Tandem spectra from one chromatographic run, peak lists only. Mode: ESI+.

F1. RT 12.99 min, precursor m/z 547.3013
strong (>30%): 233.122 273.115 517.216 529.357 530.304 538.498
medium (5-30%): 119.063 132.998 207.897 221.100 223.086 235.157 243.055 251.192 259.078 275.110 307.134 323.209 362.329 393.219 397.252 406.282 411.217 413.267 427.237 442.230 456.329 459.349 460.244 477.171 482.127 491.266 501.266 511.318 512.296 519.283

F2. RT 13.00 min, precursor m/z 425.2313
strong (>30%): 119.048
medium (5-30%): 133.042 141.016 151.020 161.156 187.053 215.058 233.086 275.143 291.125 365.189 389.220 407.273 408.313 416.455
weak (<5%): 159.058 171.081 369.133 379.237 383.171 390.313 406.335

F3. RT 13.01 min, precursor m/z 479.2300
strong (>30%): 226.094 479.237
medium (5-30%): 133.064 146.851 147.080 189.031 221.197 224.825 225.090 227.105 228.111 233.149 247.167 405.174 409.145 419.993 455.696 461.053
weak (<5%): 178.817 353.020

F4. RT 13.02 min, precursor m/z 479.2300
strong (>30%): 461.188 462.216
medium (5-30%): 227.087 228.063 405.209 409.048 419.218 423.261 433.215 443.265 462.955
weak (<5%): 225.004 226.045 343.195 361.252 385.198 435.347 444.354 447.291 449.108 451.271 460.095

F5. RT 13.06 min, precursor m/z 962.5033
strong (>30%): 493.250 777.427
medium (5-30%): 944.771 945.640
weak (<5%): 209.141

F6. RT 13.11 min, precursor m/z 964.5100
strong (>30%): 494.264 495.284 778.437 779.459 947.549
medium (5-30%): 493.220 777.525 929.496 946.753
weak (<5%): 209.122

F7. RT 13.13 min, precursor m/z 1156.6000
strong (>30%): 808.528 1004.755 1064.665 1110.716 1121.795 1138.604 1139.635 1154.402
medium (5-30%): 402.262 551.332 579.097 706.372 749.771 786.528 791.428 816.429 821.804 842.515 946.475 970.888 987.270 1018.446 1025.712 1051.880 1070.521 1072.016 1081.314 1082.813 1086.772 1095.026 1096.769 1098.009 1103.594 1112.540 1124.902 1129.357

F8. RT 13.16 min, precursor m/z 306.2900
strong (>30%): 257.258 287.270
medium (5-30%): 122.051 123.011 256.266 258.262
weak (<5%): 288.278

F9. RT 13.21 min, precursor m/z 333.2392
strong (>30%): 233.102 263.133 315.190
medium (5-30%): 227.045 249.146 251.179 273.195 277.101 287.183 291.196 297.170 301.164 303.194 305.168 314.266 316.185
weak (<5%): 119.065 179.101 203.062 221.140 245.174 259.069 269.173 270.229 289.185

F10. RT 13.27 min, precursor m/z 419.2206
strong (>30%): 135.010
medium (5-30%): 107.006 325.170 349.253 363.157 401.208 402.226
weak (<5%): 267.101 285.112 383.167

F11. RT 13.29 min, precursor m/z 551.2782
strong (>30%): 265.074 327.167 533.295
medium (5-30%): 134.998 159.048 267.111 281.167 285.102 307.252 325.189 397.193 431.176 433.225 457.222 463.011 491.362 495.258 498.786 505.303 507.242 515.400 521.265 531.091 534.383 535.003 542.961
weak (<5%): 133.056 173.019 175.081 323.219 353.282 415.267 417.204 481.263 497.449 513.337

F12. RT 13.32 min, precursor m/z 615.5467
strong (>30%): 312.258 433.389 479.270 597.312 598.325
medium (5-30%): 232.999 256.313 286.269 296.319 304.272 311.265 313.273 330.285 355.366 356.306 432.373 434.396 480.290 555.432 567.523 569.192 571.546 572.477 580.343 585.138 606.569

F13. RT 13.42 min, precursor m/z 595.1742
strong (>30%): 409.079 565.356 577.336 578.236
medium (5-30%): 212.995 350.291 395.208 410.042 415.305 441.355 459.275 475.249 481.379 501.190 502.219 525.512 539.322 542.722 549.330 559.343 560.362 567.366 576.315 586.322 587.105

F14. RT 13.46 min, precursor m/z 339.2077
strong (>30%): 283.110
medium (5-30%): 239.069 277.161 295.140 303.210 321.195
weak (<5%): 253.093 265.123 269.091 279.141

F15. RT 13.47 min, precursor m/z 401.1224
strong (>30%): 201.040 345.102 383.206
medium (5-30%): 183.090 235.076 255.104 301.113 311.182 327.155 329.107 355.274 365.311 371.211 373.144 384.134
weak (<5%): 273.089 357.183 363.267 369.177

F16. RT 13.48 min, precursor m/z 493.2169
strong (>30%): 184.024 325.162 471.824 474.323 475.328 476.240 484.382
medium (5-30%): 135.002 159.066 184.989 209.074 227.202 239.118 240.118 327.206 357.148 408.720 419.203 423.301 430.681 433.299 436.251 437.248 447.293 457.271 458.264 465.331 477.098
weak (<5%): 195.130 207.113 329.225 374.891 405.240 445.178

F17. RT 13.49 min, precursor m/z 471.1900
strong (>30%): 384.118 385.109
medium (5-30%): 199.028 235.041 236.060 237.043 383.123 402.105 403.106
weak (<5%): 200.030 304.133 401.229 435.183

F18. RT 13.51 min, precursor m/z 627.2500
strong (>30%): 591.309
medium (5-30%): 341.282 491.185 592.309 609.385
weak (<5%): 516.348

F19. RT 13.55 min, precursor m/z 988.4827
strong (>30%): 493.244 519.255 803.408 928.679 971.667
medium (5-30%): 737.466 927.660 970.663
weak (<5%): 235.100

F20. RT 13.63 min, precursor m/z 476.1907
strong (>30%): 371.191 420.229 458.316 459.272
medium (5-30%): 339.305 340.305 347.309 353.201 367.274 404.470 405.287 406.260 416.201 417.274 419.237 430.283 440.262 441.324 457.306 467.150
weak (<5%): 119.028 191.073 304.319 325.225 326.174 364.265 402.155 413.029 415.275 423.236 446.356 460.193 467.921

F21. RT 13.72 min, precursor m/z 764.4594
strong (>30%): 271.020 729.392 747.532
medium (5-30%): 157.001 385.027 623.514 704.517 746.585
weak (<5%): 184.008 229.064 403.219 499.260 687.340

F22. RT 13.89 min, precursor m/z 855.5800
strong (>30%): 795.589 837.608 838.571
medium (5-30%): 794.625
weak (<5%): 291.208 793.603 839.174

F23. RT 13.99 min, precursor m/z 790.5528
strong (>30%): 605.594 773.573
medium (5-30%): 227.173 649.563 772.970

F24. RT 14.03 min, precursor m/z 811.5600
strong (>30%): 751.553 793.577 794.538
medium (5-30%): 750.575 795.173
weak (<5%): 291.187

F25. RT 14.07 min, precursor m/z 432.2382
strong (>30%): 415.223
medium (5-30%): 317.216 320.935 361.266 362.253 376.098 386.188 414.304
weak (<5%): 322.738 344.003 345.189 397.333

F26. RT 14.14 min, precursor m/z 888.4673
strong (>30%): 493.244 703.373 777.407 871.386
medium (5-30%): 419.201 569.319 737.315
weak (<5%): 843.970 872.046

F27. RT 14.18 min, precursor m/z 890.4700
strong (>30%): 493.265 494.251 495.282 705.426 739.394 779.451 873.592
medium (5-30%): 420.309 570.388 703.676 704.418 738.457 778.527 854.538 855.458 872.627 890.480
weak (<5%): 419.196 571.392 737.211 777.577 828.641 845.715 864.420

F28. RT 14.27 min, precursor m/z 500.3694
strong (>30%): 359.241 482.256
medium (5-30%): 483.307
weak (<5%): 119.005

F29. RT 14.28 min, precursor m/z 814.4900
strong (>30%): 796.565
medium (5-30%): 629.588 797.593
weak (<5%): 754.576

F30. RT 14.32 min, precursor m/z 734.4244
strong (>30%): 184.022 717.484
medium (5-30%): 255.247 493.249 549.438 716.646 725.635
weak (<5%): 184.849 699.493 704.198

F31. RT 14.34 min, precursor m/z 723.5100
strong (>30%): 706.514
medium (5-30%): 663.498 705.644
weak (<5%): 662.545 707.223

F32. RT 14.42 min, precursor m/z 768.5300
strong (>30%): 750.607 751.515
medium (5-30%): 627.575 708.532
weak (<5%): 707.520 752.214

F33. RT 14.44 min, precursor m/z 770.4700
strong (>30%): 629.558 752.550 753.543
medium (5-30%): 183.999 710.615
weak (<5%): 627.618 628.561 709.514 727.639 735.459 751.637

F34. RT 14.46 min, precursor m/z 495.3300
strong (>30%): 184.026 185.020 477.331
weak (<5%): 478.338

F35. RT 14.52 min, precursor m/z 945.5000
strong (>30%): 493.269 494.269 742.421 760.441 778.466 910.505
medium (5-30%): 475.266 476.263 738.427 741.581 759.478 777.493 899.233 909.698 927.362 928.537
weak (<5%): 209.088 457.317 569.372 570.318 737.264 929.185

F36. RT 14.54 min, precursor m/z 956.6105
strong (>30%): 896.637 939.618
medium (5-30%): 235.032 247.115 279.065 291.177 317.176 323.091 335.233 455.245
weak (<5%): 219.118 273.222 289.181 299.209 367.248 469.410 813.506 895.947 938.461

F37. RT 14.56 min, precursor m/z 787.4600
strong (>30%): 184.028
medium (5-30%): 185.009 769.545 770.518
weak (<5%): 669.129

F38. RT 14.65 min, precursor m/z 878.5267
strong (>30%): 271.074 843.475 860.700 861.630
medium (5-30%): 229.100 385.066 403.316 457.411 499.289 516.347 573.649 613.205 675.527 793.173 801.591 815.444 832.478 842.347
weak (<5%): 343.214 411.256 435.993 463.376 517.250 547.419 642.492 679.821 727.516 742.527 760.844 773.326 787.508 791.601 805.401 817.642 819.042 823.018

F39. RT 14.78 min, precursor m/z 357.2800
strong (>30%): 227.105 228.101 340.129

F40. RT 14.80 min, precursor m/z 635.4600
strong (>30%): 617.510 618.429
medium (5-30%): 575.455
weak (<5%): 574.464 619.127

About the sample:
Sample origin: Homo sapiens
MS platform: LTQ Orbitrap Velos
Preparation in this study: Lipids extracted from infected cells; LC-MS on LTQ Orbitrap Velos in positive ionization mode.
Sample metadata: dose: MOI 5; time: 72 h post-infection; strain: 2B4; method: lipidomics, positive ionization, LTQ Orbitrap Velos; treatment: icSARS-CoV infection; material: cells
Data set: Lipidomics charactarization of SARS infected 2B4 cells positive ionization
